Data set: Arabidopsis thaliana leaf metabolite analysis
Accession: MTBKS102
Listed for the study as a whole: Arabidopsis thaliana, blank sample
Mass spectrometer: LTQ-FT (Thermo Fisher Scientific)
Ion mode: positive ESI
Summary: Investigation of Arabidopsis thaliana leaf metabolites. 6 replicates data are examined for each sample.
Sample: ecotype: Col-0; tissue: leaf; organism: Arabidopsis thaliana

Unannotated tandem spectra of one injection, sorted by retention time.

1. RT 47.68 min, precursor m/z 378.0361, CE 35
307.9612 11
309.1845 24
309.9887 100
310.9944 12

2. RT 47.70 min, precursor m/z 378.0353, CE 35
308.0240 13
309.2354 22
309.9991 100
310.9965 11

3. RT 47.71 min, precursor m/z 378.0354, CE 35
307.9523 6
309.1886 25
309.9985 100
310.9952 12

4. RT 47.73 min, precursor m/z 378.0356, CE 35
308.0164 10
309.2200 23
309.9893 100
311.0129 12

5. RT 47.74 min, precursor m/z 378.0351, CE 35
308.0353 11
309.2330 24
310.0026 100
311.1131 12

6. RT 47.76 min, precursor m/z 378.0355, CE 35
307.9449 9
309.1992 24
310.0056 100
311.1014 12

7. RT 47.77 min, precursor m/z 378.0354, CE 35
307.9350 21
308.9822 14
309.9431 100
311.0183 13

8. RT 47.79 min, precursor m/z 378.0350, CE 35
307.9149 10
309.0947 23
309.9319 100
311.0303 13

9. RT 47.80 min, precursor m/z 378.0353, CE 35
308.0400 10
309.2264 22
309.9867 100
311.0457 11

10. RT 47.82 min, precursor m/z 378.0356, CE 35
308.0395 13
309.2087 22
309.9939 100
311.0942 11

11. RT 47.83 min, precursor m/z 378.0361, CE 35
308.0630 11
308.9937 13
309.9464 100
310.9991 12

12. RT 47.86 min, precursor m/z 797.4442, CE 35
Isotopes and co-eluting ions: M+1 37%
505.2581 100
506.2471 21
533.2237 54
534.3048 13

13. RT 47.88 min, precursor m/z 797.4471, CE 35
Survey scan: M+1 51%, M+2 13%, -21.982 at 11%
505.2262 100
506.2072 21
533.2639 50
534.2495 12

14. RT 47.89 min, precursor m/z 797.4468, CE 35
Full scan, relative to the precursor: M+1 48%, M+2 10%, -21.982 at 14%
505.2015 100
506.2078 23
533.2483 47
534.2439 13

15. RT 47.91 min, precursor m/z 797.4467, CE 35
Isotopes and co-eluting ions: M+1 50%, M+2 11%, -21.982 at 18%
505.2266 100
506.3127 22
533.2648 48
534.2717 13

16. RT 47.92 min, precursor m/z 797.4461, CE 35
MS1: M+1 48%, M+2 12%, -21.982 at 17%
505.2268 100
506.3335 21
533.2563 51
534.3387 13

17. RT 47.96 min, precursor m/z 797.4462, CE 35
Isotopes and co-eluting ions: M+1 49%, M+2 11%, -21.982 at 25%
505.2502 100
506.2994 19
533.2392 42
534.3530 11

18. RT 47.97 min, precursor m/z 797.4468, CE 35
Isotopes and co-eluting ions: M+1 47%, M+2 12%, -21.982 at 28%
505.1848 100
506.2397 22
533.2330 48
534.3732 10

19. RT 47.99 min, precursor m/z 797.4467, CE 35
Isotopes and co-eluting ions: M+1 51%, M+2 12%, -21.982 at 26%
505.2735 100
506.3802 20
533.2654 47
534.3548 11

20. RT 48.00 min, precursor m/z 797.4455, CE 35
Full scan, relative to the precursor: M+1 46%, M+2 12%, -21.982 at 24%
505.2917 100
506.2467 21
533.2949 54
534.3925 14

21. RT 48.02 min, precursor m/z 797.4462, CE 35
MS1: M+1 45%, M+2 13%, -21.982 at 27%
505.2214 100
506.2833 21
533.2678 52
534.2860 13

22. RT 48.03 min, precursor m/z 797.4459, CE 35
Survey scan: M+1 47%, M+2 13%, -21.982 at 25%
505.2390 100
506.2660 22
533.2498 49
534.2881 10

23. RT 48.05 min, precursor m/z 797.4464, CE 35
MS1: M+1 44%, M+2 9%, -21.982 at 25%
505.2031 100
506.2633 22
533.1974 53
534.2982 13

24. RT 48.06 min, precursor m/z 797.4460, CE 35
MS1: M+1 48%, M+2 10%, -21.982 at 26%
505.2492 100
506.3641 21
533.3099 50
534.2763 13

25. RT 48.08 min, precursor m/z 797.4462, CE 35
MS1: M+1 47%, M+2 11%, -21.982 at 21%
505.2339 100
506.2509 17
533.2097 51
534.2467 11

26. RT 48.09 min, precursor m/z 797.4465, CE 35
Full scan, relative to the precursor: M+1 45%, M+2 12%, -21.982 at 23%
505.2227 100
506.2071 19
533.1993 52
534.2160 10

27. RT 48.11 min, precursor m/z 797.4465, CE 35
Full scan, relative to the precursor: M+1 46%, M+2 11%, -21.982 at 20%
505.2548 100
506.3603 21
533.2860 48
534.3431 15

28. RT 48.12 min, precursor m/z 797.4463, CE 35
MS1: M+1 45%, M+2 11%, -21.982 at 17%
505.2312 100
506.2966 21
533.3083 52
534.2633 13

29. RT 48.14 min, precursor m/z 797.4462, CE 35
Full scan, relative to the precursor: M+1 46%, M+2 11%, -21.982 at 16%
505.1986 100
506.2382 25
533.2581 54
534.3754 11

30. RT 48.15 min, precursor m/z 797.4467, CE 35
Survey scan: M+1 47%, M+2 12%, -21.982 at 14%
505.2048 100
506.2394 24
533.2671 47
534.3463 13

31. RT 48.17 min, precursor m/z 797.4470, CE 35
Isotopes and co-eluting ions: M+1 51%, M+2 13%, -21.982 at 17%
505.2593 100
506.2604 21
533.2449 42
534.2743 12

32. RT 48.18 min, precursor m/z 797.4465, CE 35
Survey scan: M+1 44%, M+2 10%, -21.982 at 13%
505.2568 100
506.3305 22
533.2681 49
534.3671 10

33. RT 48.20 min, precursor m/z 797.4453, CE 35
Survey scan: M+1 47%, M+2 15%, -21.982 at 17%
505.1865 100
506.2187 23
533.2299 46
534.3130 14

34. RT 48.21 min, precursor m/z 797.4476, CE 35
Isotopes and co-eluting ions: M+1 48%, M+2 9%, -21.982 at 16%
505.1962 100
506.2163 22
533.2827 50
534.2236 12

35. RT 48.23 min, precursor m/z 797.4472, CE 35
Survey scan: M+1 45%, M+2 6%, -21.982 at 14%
505.2589 100
506.3043 22
533.2720 53
534.2916 12

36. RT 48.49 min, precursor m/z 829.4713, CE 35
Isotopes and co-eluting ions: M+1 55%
505.2187 100
506.2222 18
533.3481 4
537.2279 5
565.2507 54
566.2323 14

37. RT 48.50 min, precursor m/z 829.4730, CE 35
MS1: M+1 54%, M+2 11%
505.2628 100
506.3328 21
537.2453 5
565.2184 55
566.2773 14

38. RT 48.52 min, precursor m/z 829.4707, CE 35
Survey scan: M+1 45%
505.2619 100
506.2367 19
533.4341 4
537.2665 11
565.2423 49
566.3436 15

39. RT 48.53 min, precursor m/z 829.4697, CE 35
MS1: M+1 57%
505.1918 100
506.2326 23
533.2599 5
537.3308 11
565.2683 56
566.3715 14

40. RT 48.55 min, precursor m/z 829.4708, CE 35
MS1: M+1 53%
505.2591 100
506.2701 22
533.3755 6
537.3568 9
565.2417 53
566.3835 14

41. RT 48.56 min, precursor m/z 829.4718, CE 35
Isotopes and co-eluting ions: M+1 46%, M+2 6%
505.2766 100
506.2606 23
533.2773 6
537.2760 13
565.2472 50
566.3657 16

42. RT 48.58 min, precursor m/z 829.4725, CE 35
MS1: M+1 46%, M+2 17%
505.2480 100
506.2512 23
533.2889 9
537.3160 16
538.2981 4
565.2924 58
566.3685 14

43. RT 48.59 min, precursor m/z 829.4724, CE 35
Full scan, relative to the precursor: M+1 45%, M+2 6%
505.2366 100
506.3163 18
533.3080 10
537.2402 25
538.2546 6
565.2678 52
566.2661 13

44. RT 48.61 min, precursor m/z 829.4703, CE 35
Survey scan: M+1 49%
505.2435 100
506.3583 23
533.2910 19
534.2876 4
537.2596 36
538.2881 7
565.2738 61
566.2401 14

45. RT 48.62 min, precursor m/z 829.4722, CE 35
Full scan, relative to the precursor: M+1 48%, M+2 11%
505.2486 100
506.2784 24
533.2248 25
534.3274 6
537.2331 55
538.2736 11
565.2668 48
566.2737 12
797.6005 6

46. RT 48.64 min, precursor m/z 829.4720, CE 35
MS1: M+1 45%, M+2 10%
505.2824 100
506.3800 24
533.3114 36
534.3163 8
537.2639 85
538.2556 19
565.2387 53
566.2596 12
667.4703 6

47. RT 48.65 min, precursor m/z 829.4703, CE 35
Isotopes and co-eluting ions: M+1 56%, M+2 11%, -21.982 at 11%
505.2019 74
506.1870 15
533.2949 43
534.3522 12
537.2896 100
538.2684 27
565.2712 40
566.3991 11
667.4904 4

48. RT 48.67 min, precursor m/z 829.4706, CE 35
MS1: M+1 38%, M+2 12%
505.2624 52
506.3117 11
533.2480 46
534.2573 10
537.2490 100
538.2233 25
565.2587 27
566.3790 6
667.3962 4

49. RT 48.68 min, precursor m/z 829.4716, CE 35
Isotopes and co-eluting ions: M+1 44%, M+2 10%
505.2276 35
506.3310 6
533.2590 44
534.4077 10
537.2896 100
538.2408 25
565.2788 18
566.3838 4

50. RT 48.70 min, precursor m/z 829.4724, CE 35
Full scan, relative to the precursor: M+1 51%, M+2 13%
505.2336 22
506.3629 6
533.2504 42
534.2958 9
537.2678 100
538.2815 23
565.2849 11

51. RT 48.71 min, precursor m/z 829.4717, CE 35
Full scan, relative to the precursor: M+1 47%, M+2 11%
505.3022 15
533.2523 40
534.3518 9
537.2581 100
538.2704 19
565.2396 11

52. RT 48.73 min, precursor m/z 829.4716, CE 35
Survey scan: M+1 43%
505.2350 14
533.2759 39
534.2351 12
537.2926 100
538.2952 22
565.2819 8

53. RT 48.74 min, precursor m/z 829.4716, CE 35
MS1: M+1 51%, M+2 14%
505.2076 14
533.2142 44
534.2612 11
537.2529 100
538.3307 21
565.3698 7

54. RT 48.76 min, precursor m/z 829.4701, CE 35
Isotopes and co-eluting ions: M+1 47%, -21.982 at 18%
505.3658 13
533.2888 43
534.3674 10
537.2470 100
538.2618 23
565.2781 6

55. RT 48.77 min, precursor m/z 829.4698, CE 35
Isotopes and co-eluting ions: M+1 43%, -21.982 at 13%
505.2192 13
533.2250 41
534.2738 8
537.2465 100
538.3883 24
565.3463 8

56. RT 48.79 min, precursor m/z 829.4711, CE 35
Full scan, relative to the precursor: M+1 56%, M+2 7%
505.2263 19
506.2688 4
533.2260 43
534.2369 10
537.2399 100
538.2435 23
565.2874 9

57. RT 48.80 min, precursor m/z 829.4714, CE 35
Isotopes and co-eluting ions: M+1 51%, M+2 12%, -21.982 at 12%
505.2765 18
506.3173 4
533.3199 40
534.3899 10
537.3079 100
538.3524 19
565.2427 10

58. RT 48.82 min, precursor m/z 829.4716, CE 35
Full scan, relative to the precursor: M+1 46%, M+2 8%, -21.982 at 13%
505.2587 22
506.3396 5
533.2903 38
534.2615 7
537.2604 100
538.3676 20
565.2253 13

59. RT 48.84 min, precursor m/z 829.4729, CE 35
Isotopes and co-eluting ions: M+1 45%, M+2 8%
505.2338 23
506.2964 6
533.2665 39
534.3928 9
537.3019 100
538.2726 22
565.2983 16

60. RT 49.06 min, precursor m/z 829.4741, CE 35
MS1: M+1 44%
505.2528 100
506.2342 20
533.4735 5
537.3146 17
538.3920 5
565.2511 48
566.2750 11
583.3495 5
